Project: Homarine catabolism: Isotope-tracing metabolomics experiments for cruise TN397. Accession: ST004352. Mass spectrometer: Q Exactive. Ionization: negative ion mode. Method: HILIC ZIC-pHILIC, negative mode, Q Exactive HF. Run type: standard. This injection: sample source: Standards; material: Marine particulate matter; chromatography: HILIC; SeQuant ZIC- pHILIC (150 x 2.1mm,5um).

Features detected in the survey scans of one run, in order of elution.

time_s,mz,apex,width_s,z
1191,205.1595,3.9e4,37,-
1192,123.0554,3.9e5,13,-
1192,208.9497,6.6e4,30,-
1192,80.0243,4.3e4,11,-
1192,182.0566,4.3e4,18,-
1192,192.0774,4.1e4,6,-
1193,148.9611,3.4e5,89,-
1193,61.9982,8.0e4,5,-
1194,109.9410,9.0e4,33,-
1194,227.1049,4.5e4,15,-
1194,194.9056,4.3e4,20,-
1195,185.0829,1.1e5,10,-
1195,61.0267,8.6e4,8,-
1195,93.0196,6.3e4,38,-
1195,121.0591,4.4e4,44,-
1195,241.0845,4.3e4,8,-
1195,239.1057,4.2e4,9,-
1195,218.0681,3.8e4,32,-
1196,95.0240,4.7e5,10,-
1196,132.0388,5.2e4,10,-
1196,156.0407,4.0e4,26,-
1197,115.0058,4.8e4,37,-
1197,156.9424,4.8e4,72,-
1197,217.0729,4.7e4,47,-
1197,222.9299,4.0e4,16,-
1197,139.0616,3.9e4,17,-
1199,61.0023,2.1e5,4,-
1200,61.0270,8.0e4,13,-
1200,61.0040,6.6e4,18,-
1200,211.0736,4.0e4,23,-
1202,92.0131,4.8e4,25,-
1202,190.0618,3.9e4,16,-
1202,215.0939,3.8e4,16,-
1204,118.0037,5.0e4,23,-
1204,157.0113,4.2e4,10,-
1204,96.0318,4.0e4,10,-
1205,95.0240,4.6e5,6,-
1205,167.0569,5.2e4,33,-
1205,168.0772,5.0e4,73,-
1205,112.0506,4.6e4,28,-
1206,101.0234,4.9e5,116,1
1206,93.0083,4.0e5,26,-
1206,96.9590,2.1e5,7,-
1207,107.0370,7.3e4,6,-
1207,94.0400,7.3e4,41,-
1207,149.9620,5.5e4,78,-
1207,213.0886,5.1e4,12,-
1207,124.0143,4.9e4,6,-
1207,109.0033,4.2e4,12,-
1208,135.9818,4.0e4,15,-
1208,220.0838,3.8e4,6,-
1210,88.0393,4.2e4,14,-
1211,95.0240,4.5e5,8,-
1211,84.0444,6.8e4,27,-
1211,112.9846,5.1e4,69,-
1211,112.0030,4.3e4,23,-
1212,105.0448,5.2e5,19,-
1212,120.0557,4.9e5,21,-
1212,157.0115,6.1e4,20,-
1212,226.0735,4.8e4,31,-
1212,229.0846,4.0e4,29,-
1212,182.0467,3.8e4,6,-
1213,68.0243,5.3e4,7,-
1214,214.0804,5.9e4,11,-
1214,131.0435,4.5e4,11,-
1215,227.1047,5.8e4,40,-
1215,69.0163,5.1e4,22,-
1215,207.9532,5.1e4,135,-
1215,99.0077,5.0e4,45,-
1217,61.0175,3.6e5,12,-
1218,91.0210,2.1e5,240,-
1218,108.0324,5.0e4,8,-
1218,141.0661,3.9e4,20,-
1220,113.0234,4.0e4,43,-
1222,61.0366,6.1e4,17,-
1222,92.0131,4.4e4,36,-
1224,118.0401,4.1e5,35,-
1224,123.0303,7.8e4,8,-
1224,127.0141,4.8e4,20,-
1224,194.9057,3.8e4,11,-
1225,100.0393,1.5e5,223,-
1225,213.0737,6.5e4,13,-
1225,213.0894,5.2e4,10,-
1225,96.0445,4.8e4,17,-
1225,164.0653,4.5e4,20,-
1225,207.0885,4.0e4,21,-
1226,176.0573,6.5e4,13,-
1226,185.0464,4.5e4,18,-
1226,146.0464,4.2e4,6,-
1227,200.0575,6.3e4,31,-
1227,228.0702,4.2e4,14,-
1227,118.0037,3.8e4,11,-
1228,76.9902,4.9e5,80,-
1228,256.9470,4.7e4,11,-
1228,192.0775,4.0e4,10,-
1229,61.0083,6.0e4,23,-
1229,122.0714,5.7e4,29,-
1229,156.9424,4.7e4,50,-
1230,61.0272,7.9e4,19,-
1231,88.0393,4.5e4,6,-
1232,222.9297,4.1e4,20,-
1233,107.0370,6.1e4,13,-
1234,91.0389,4.6e4,7,-
1235,78.9178,4.9e4,22,-
1235,124.0394,3.8e4,35,-
1236,166.9519,5.6e4,6,-
1237,61.0268,9.0e4,34,-
1237,177.0412,6.1e4,22,-
1238,171.1384,4.3e4,12,-
1239,256.9470,4.7e4,14,-
1239,124.0588,3.8e4,7,-
1240,129.0912,1.1e5,65,-
1240,217.0730,4.1e4,14,-
1241,205.1595,4.8e4,15,-
1241,241.0844,4.6e4,13,-
1242,61.0175,4.6e5,7,-
1242,124.0507,4.3e5,198,-
1242,123.0554,4.0e5,60,-
1242,61.0013,3.1e5,12,-
1242,144.0560,1.9e5,211,-
1242,68.0242,5.5e4,4,-
1242,164.0653,4.7e4,20,-
1242,199.0622,4.6e4,47,-
1242,227.0576,4.3e4,9,-
1242,83.0321,4.1e4,7,-
1243,130.0402,4.3e5,86,-
1243,135.0555,1.3e5,13,-
1243,89.0233,1.1e5,165,-
1243,66.0166,6.0e4,37,-
1243,93.0003,5.0e4,53,-
1243,112.0506,4.7e4,14,-
1243,80.0243,4.6e4,14,-
1243,243.1001,4.1e4,5,-
1243,232.0841,4.0e4,40,-
1243,228.0697,3.9e4,6,-
1244,115.0755,2.3e5,41,-
1244,181.0727,4.0e4,6,-
1244,190.0618,3.8e4,9,-
1245,137.0711,4.2e4,14,-
1246,167.0569,4.3e4,32,-
1246,172.0704,3.8e4,8,-
1247,214.0813,6.4e4,12,-
1247,213.0737,5.8e4,7,-
1247,283.2647,4.9e4,35,-
1247,102.0186,4.5e4,19,-
1247,164.0572,4.5e4,13,-
1247,263.9121,4.4e4,21,-
1248,150.9587,6.1e4,93,-
1248,168.0409,5.4e4,82,-
1250,153.0298,5.3e4,75,-
1251,91.0389,5.2e4,113,-
1251,264.4128,4.1e4,14,-
1252,61.0270,9.0e4,25,-
1252,95.9791,7.6e4,78,-
1252,146.0464,6.0e4,16,-
1253,217.0727,4.0e4,4,-
1254,61.0174,4.5e5,15,-
1254,122.0239,5.1e4,42,-
1254,199.0735,4.5e4,11,-
1254,172.0705,4.3e4,12,-
1254,80.0242,4.1e4,18,-
1254,139.0616,3.8e4,11,-
1255,93.0083,4.0e5,56,-
1255,207.0885,4.5e4,37,-
1255,131.0435,4.4e4,7,-
1255,188.0938,4.2e4,13,-
1257,222.9299,5.0e4,30,-
1258,121.0591,4.1e4,13,-
1258,220.0839,3.9e4,8,-
1259,61.0089,8.3e4,18,-
1259,135.0384,4.1e4,17,-
1259,152.0823,4.0e4,6,-
1260,196.0625,5.8e4,56,-
1260,61.0274,5.7e4,6,-
1261,176.0824,6.8e4,15,-
1261,78.9178,6.2e4,14,-
1261,155.0356,5.3e4,33,-
1261,109.0034,4.4e4,6,-
1261,108.0274,4.3e4,9,-
1262,112.0030,5.1e4,28,-
1262,213.0735,5.4e4,9,-
1263,93.0277,5.4e4,23,-
1263,164.0653,4.8e4,7,-
1263,136.0143,4.3e4,26,-
1263,180.0411,3.8e4,13,-
1264,229.0845,3.9e4,16,-
1266,134.9810,1.7e5,5,-
1267,115.0058,4.6e4,29,-
1267,103.0291,4.4e4,8,-
1269,263.9122,4.0e4,15,-
1270,135.9818,5.5e4,21,-
1270,226.0735,3.9e4,6,-
1272,102.0267,4.5e4,20,-
1272,220.0839,4.3e4,9,-
1273,113.0346,2.1e5,191,-
1273,200.0575,5.6e4,27,-
1273,108.0323,5.5e4,7,-
1273,241.0845,4.6e4,9,-
1273,121.0591,4.5e4,17,-
1273,135.0384,4.4e4,10,-
